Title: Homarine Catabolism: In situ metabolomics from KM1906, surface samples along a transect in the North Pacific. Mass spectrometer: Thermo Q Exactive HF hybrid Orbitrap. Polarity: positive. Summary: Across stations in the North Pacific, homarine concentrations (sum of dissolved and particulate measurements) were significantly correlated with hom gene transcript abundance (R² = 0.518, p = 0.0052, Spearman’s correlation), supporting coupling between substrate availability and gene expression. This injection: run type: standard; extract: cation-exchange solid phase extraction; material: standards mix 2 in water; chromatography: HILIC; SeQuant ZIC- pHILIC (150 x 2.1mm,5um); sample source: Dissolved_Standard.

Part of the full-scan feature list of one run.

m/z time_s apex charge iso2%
87.045 767 7.4e4 - -
310.150 767 5.3e4 - -
175.119 767 2.7e4 - -
213.160 767 2.4e4 - -
305.001 768 1.5e5 - -
338.181 768 1.3e5 - -
274.991 768 7.5e4 - -
206.103 768 5.2e4 - -
180.087 768 4.6e4 - -
189.076 768 4.4e4 - -
181.159 768 2.6e4 - -
112.076 768 2.6e4 - -
60.058 769 1.1e5 - -
360.997 769 8.9e4 - -
116.011 769 7.8e4 - -
267.046 769 4.4e4 - -
237.035 769 3.5e4 - -
103.087 769 3.2e4 - -
230.248 769 2.5e4 - -
110.061 769 2.8e4 - -
176.962 770 6.7e4 - -
326.983 770 3.1e4 - -
89.035 771 2.5e4 - -
148.040 771 2.5e4 - -
382.979 772 5.2e4 - -
366.159 773 3.9e4 - -
289.028 773 3.4e4 - -
304.249 773 2.9e4 - -
355.369 773 2.8e4 - -
98.061 773 2.6e4 - -
468.965 774 2.8e4 - -
269.211 774 2.5e4 - -
255.970 774 2.4e4 - -
271.943 775 2.9e4 - -
341.104 775 2.7e4 - -
410.166 776 1.2e5 1 -
60.058 776 1.1e5 - -
312.110 777 5.7e4 - -
144.066 777 4.3e4 - -
187.060 777 3.9e4 - -
233.987 778 4.1e4 - -
407.062 778 3.8e4 - -
360.075 778 3.2e4 - -
199.133 778 2.7e4 - -
354.099 778 2.7e4 - -
373.048 778 2.6e4 - -
230.065 778 2.6e4 - -
210.123 779 6.1e4 - -
351.067 779 4.9e4 - -
232.912 779 4.8e4 - -
227.245 779 2.5e4 - -
120.066 780 7.0e4 - -
142.948 780 3.6e4 - -
346.062 780 3.4e4 - -
294.952 780 2.8e4 - -
284.295 780 2.7e4 - -
60.058 781 1.1e5 - -
380.192 781 8.4e4 - -
144.928 781 4.6e4 - -
128.071 781 3.8e4 - -
211.011 781 2.8e4 - -
191.164 781 2.7e4 - -
115.076 781 2.6e4 - -
149.931 781 2.5e4 - -
95.061 782 1.3e5 - -
290.124 782 7.8e4 - -
99.056 782 6.7e4 - -
278.903 782 5.0e4 - -
111.067 782 3.6e4 - -
272.143 782 3.6e4 - -
120.081 782 2.8e4 - -
70.066 783 1.5e5 - -
230.917 783 1.3e5 - -
97.040 783 9.4e4 - -
96.056 783 7.5e4 - -
84.056 783 4.1e4 - -
301.090 783 4.0e4 - -
382.877 783 3.0e4 - -
97.051 783 2.8e4 - -
135.048 783 2.5e4 - -
86.097 783 3.0e4 - -
324.077 783 2.7e4 - -
250.051 784 3.4e4 - -
140.959 784 3.1e4 - -
316.189 784 2.6e4 - -
249.961 785 4.4e4 - -
140.144 785 2.6e4 - -
400.888 786 8.2e4 - -
224.946 787 3.9e4 - -
168.946 787 3.3e4 - -
112.980 788 9.1e4 - -
234.918 788 4.1e4 - -
343.064 788 3.8e4 - -
218.937 788 3.7e4 - -
230.175 788 2.9e4 - -
138.055 788 2.8e4 - -
322.911 789 3.4e4 - -
200.983 792 3.6e4 - -
277.104 792 2.9e4 - -
172.153 792 2.7e4 - -
611.027 793 1.6e5 1 -
340.349 793 3.6e4 - -
85.077 793 3.2e4 - -
136.076 793 2.9e4 - -
633.009 794 5.2e4 - -
573.071 794 5.1e4 - -
327.069 794 4.1e4 - -
407.014 794 2.6e4 - -
689.004 795 2.4e4 - -
595.053 796 4.9e4 - -
130.050 796 3.3e4 - -
109.065 796 2.4e4 - -
426.992 796 3.9e4 - -
284.099 796 3.8e4 - -
798.981 796 3.5e4 - -
288.253 796 2.6e4 - -
142.086 796 2.5e4 - -
253.216 796 2.5e4 - -
113.060 796 2.4e4 - -
567.063 797 1.1e5 - -
149.014 797 3.1e4 - -
106.050 797 2.9e4 - -
67.042 797 2.6e4 - -
311.295 797 2.5e4 - -
667.023 798 3.6e4 - -
103.087 798 2.8e4 - -
131.118 798 2.6e4 - -
154.086 798 2.6e4 - -
60.058 800 9.2e4 - -
520.356 802 3.8e4 - -
158.081 802 2.7e4 - -
284.295 802 2.6e4 - -
133.061 802 2.4e4 - -
316.285 803 3.9e4 - -
245.195 803 2.9e4 - -
281.248 803 2.6e4 - -
198.001 803 2.6e4 - -
60.058 804 9.0e4 - -
269.211 804 2.8e4 - -
147.081 804 2.5e4 - -
305.068 805 6.4e4 - -
571.000 805 5.0e4 - -
444.860 806 5.3e4 - -
475.298 806 2.4e4 - -
273.953 807 6.9e4 - -
218.949 807 2.8e4 - -
442.863 808 6.5e4 - -
210.944 808 4.6e4 - -
257.979 808 4.1e4 - -
234.923 808 1.5e5 - -
254.908 808 7.9e4 - -
442.043 808 6.6e4 - -
574.003 808 5.3e4 - -
387.051 808 3.8e4 - -
248.900 808 3.4e4 - -
420.881 808 2.7e4 - -
595.985 808 2.7e4 - -
164.007 808 2.7e4 - -
391.961 809 6.7e4 - -
216.952 809 5.2e4 - -
156.033 809 4.3e4 - -
256.905 809 3.0e4 - -
239.128 809 3.0e4 - -
370.074 809 2.5e4 - -
318.939 810 3.7e4 - -
238.934 810 2.9e4 - -
183.161 810 2.7e4 - -
529.988 811 8.2e4 - -
313.984 811 2.6e4 - -
269.063 811 2.5e4 - -
408.030 812 6.6e4 - -
464.026 812 5.1e4 - -
159.066 812 2.6e4 - -
230.248 813 3.6e4 - -
205.086 814 2.8e4 - -
144.928 814 2.5e4 - -
149.931 816 2.8e4 - -
213.160 816 2.6e4 - -
396.917 817 7.9e4 - -
474.894 817 3.8e4 - -
322.911 817 2.6e4 - -
268.082 817 2.6e4 - -
188.032 820 2.5e4 - -
288.253 820 2.5e4 - -
373.548 820 3.7e4 - -
118.993 820 3.5e4 - -
193.159 820 3.1e4 - -
134.967 822 1.5e5 - -
60.058 822 9.2e4 - -
826.032 823 2.5e4 - -
766.066 824 1.5e5 1 -
268.926 824 3.5e4 - -
750.091 824 3.2e4 - -
413.988 824 3.2e4 - -
804.051 825 6.1e4 - -
788.048 825 5.6e4 - -
469.939 825 3.1e4 - -
246.944 825 2.5e4 - -
156.949 826 1.2e5 - -
140.975 826 4.5e4 - -
62.983 827 1.7e5 - -
230.964 827 5.5e4 - -
140.011 827 2.8e4 - -
654.062 829 3.7e4 - -
208.982 831 1.8e5 - -
288.108 831 1.1e5 - -
140.995 831 7.3e4 - -
276.898 831 2.8e4 - -
60.058 832 9.3e4 - -
340.082 832 4.6e4 - -
286.960 832 4.2e4 - -
354.052 832 2.5e4 - -
172.153 832 2.4e4 - -
264.978 833 4.6e4 - -
204.027 833 4.5e4 - -
148.040 834 2.9e4 - -
498.856 834 2.7e4 - -
123.965 835 8.3e4 - -
181.159 836 2.5e4 - -
227.164 837 2.5e4 - -
373.951 838 2.6e4 - -
162.967 839 3.8e4 - -
173.056 840 4.0e4 - -
225.976 840 2.6e4 - -
304.899 841 5.9e4 - -
257.092 841 2.8e4 - -
136.076 842 2.4e4 - -
278.087 843 4.1e4 - -
475.298 843 2.7e4 - -
239.149 844 2.9e4 - -
271.227 845 3.4e4 - -
144.066 845 2.7e4 - -
713.086 846 7.8e4 1 -
308.082 846 4.1e4 - -
150.113 846 3.0e4 - -
280.163 846 2.6e4 - -
294.207 846 2.5e4 - -
60.058 847 1.1e5 - -
307.585 847 8.5e4 - -
322.114 847 3.1e4 - -
131.118 847 2.7e4 - -
733.110 847 4.7e4 - -
72.045 847 3.0e4 - -
109.065 847 2.9e4 - -
635.142 848 1.0e5 1 -
711.128 849 1.1e5 1 -
304.103 849 5.3e4 - -
257.933 849 4.6e4 - -
382.838 849 4.0e4 - -
674.074 849 3.4e4 - -
769.081 849 3.0e4 - -
380.192 849 2.5e4 - -
133.028 850 5.1e4 - -
346.557 850 4.1e4 - -
213.160 850 2.5e4 - -
195.123 851 4.1e4 - -
258.111 851 3.9e4 - -
396.395 851 2.8e4 - -
144.102 851 2.4e4 - -
60.058 852 9.3e4 - -
183.965 852 5.5e4 - -
137.983 853 7.7e4 - -
240.906 853 2.4e4 - -
262.888 854 1.6e5 - -
246.914 854 3.9e4 - -
284.870 854 3.1e4 - -
125.091 854 2.4e4 - -
220.916 855 5.2e4 - -
164.921 857 1.8e5 - -
148.947 857 3.3e4 - -
420.878 857 3.1e4 - -
167.992 857 3.1e4 - -
269.108 857 2.5e4 - -
378.906 858 4.1e4 - -
76.076 858 3.2e4 - -
227.053 859 3.7e4 - -
498.856 859 2.8e4 - -
156.949 862 4.5e4 - -
237.912 863 8.4e4 - -
112.076 863 2.6e4 - -
365.106 864 3.2e4 - -
300.929 864 2.6e4 - -
234.918 865 3.0e4 - -
60.058 867 9.4e4 - -
154.086 867 2.7e4 - -
273.127 867 2.5e4 - -
245.057 868 2.5e4 - -
234.926 870 5.0e4 - -
212.944 871 1.5e5 - -
401.888 871 2.7e4 - -
444.032 872 3.5e4 - -
314.147 872 3.1e4 - -
142.948 872 2.5e4 - -
67.042 873 2.4e4 - -
226.013 876 2.5e4 - -
186.186 878 2.6e4 - -
256.043 879 3.3e4 - -
392.961 879 3.1e4 - -
199.043 880 8.7e4 - -
240.069 880 2.7e4 - -
60.058 882 9.2e4 - -
236.999 882 7.0e4 - -
121.967 884 1.8e5 - -
60.058 886 1.0e5 - -
341.004 889 7.3e4 - -
158.097 889 3.9e4 - -
362.986 889 3.3e4 - -
261.121 889 3.2e4 - -
536.166 889 2.7e4 - -
138.055 889 2.7e4 - -
322.993 892 9.2e4 - -
60.058 893 9.2e4 - -
164.092 894 2.8e4 - -
175.054 897 2.8e4 - -
230.175 897 2.8e4 - -
115.087 897 2.6e4 - -
286.849 898 2.7e4 - -
96.056 899 8.2e4 - -
85.052 899 7.7e4 - -
120.056 899 6.6e4 - -
85.077 899 3.2e4 - -
70.066 900 1.4e5 - -
86.097 900 3.8e4 - -
84.056 900 3.6e4 - -
108.045 900 3.3e4 - -
60.082 900 3.2e4 - -
111.067 900 3.1e4 - -
217.107 901 8.9e4 - -
272.970 901 7.4e4 - -
113.071 901 2.6e4 - -
72.045 901 2.5e4 - -
89.060 901 2.5e4 - -
187.133 902 2.5e4 - -
227.249 902 2.4e4 - -
200.201 903 2.7e4 - -
272.143 903 2.5e4 - -
180.102 904 2.7e4 - -
281.248 904 2.6e4 - -
324.077 904 2.5e4 - -
144.081 905 2.8e4 - -
113.060 906 2.8e4 - -
640.046 907 1.3e5 1 -
281.284 907 6.1e4 - -
475.298 907 2.7e4 - -
144.066 907 2.7e4 - -
142.997 907 2.6e4 - -
188.032 907 2.5e4 - -
224.100 907 2.4e4 - -
60.058 908 9.1e4 - -
368.098 909 2.9e4 - -
172.153 909 2.7e4 - -
98.061 909 2.6e4 - -
113.071 911 2.9e4 - -
250.051 911 2.8e4 - -
269.211 912 2.6e4 - -
202.144 912 2.5e4 - -
198.149 913 3.0e4 - -
122.060 913 2.4e4 - -
60.058 914 1.1e5 - -
144.928 914 2.6e4 - -
213.160 914 2.5e4 - -
159.066 915 2.8e4 - -
121.029 919 2.6e4 - -
120.066 920 2.7e4 - -
239.201 920 2.6e4 - -
149.014 921 2.6e4 - -
234.134 922 3.9e4 - -
89.060 923 2.5e4 - -
109.065 923 2.5e4 - -
234.918 924 2.6e4 - -
230.175 926 2.8e4 - -
151.976 926 2.5e4 - -
563.979 930 2.5e4 - -
545.981 931 4.6e4 - -
314.147 931 2.7e4 - -
382.131 936 2.7e4 - -
143.981 937 2.5e4 - -
60.058 938 8.3e4 - -
208.128 938 2.6e4 - -
165.091 938 2.5e4 - -
536.166 938 2.5e4 - -
191.968 939 2.6e4 - -
60.058 942 1.0e5 - -
172.097 942 3.4e4 - -
233.987 942 2.8e4 - -
148.040 942 2.4e4 - -
342.927 945 2.6e4 - -
60.058 947 1.0e5 - -
375.938 948 2.8e4 - -
225.185 949 3.1e4 - -
93.041 950 3.3e4 - -
244.093 950 2.7e4 - -
208.021 952 3.1e4 - -
253.216 952 2.8e4 - -
60.058 953 1.0e5 - -
101.108 953 3.0e4 - -
167.987 958 4.5e4 - -
397.916 958 4.3e4 - -
167.143 958 2.8e4 - -
475.298 958 2.7e4 - -
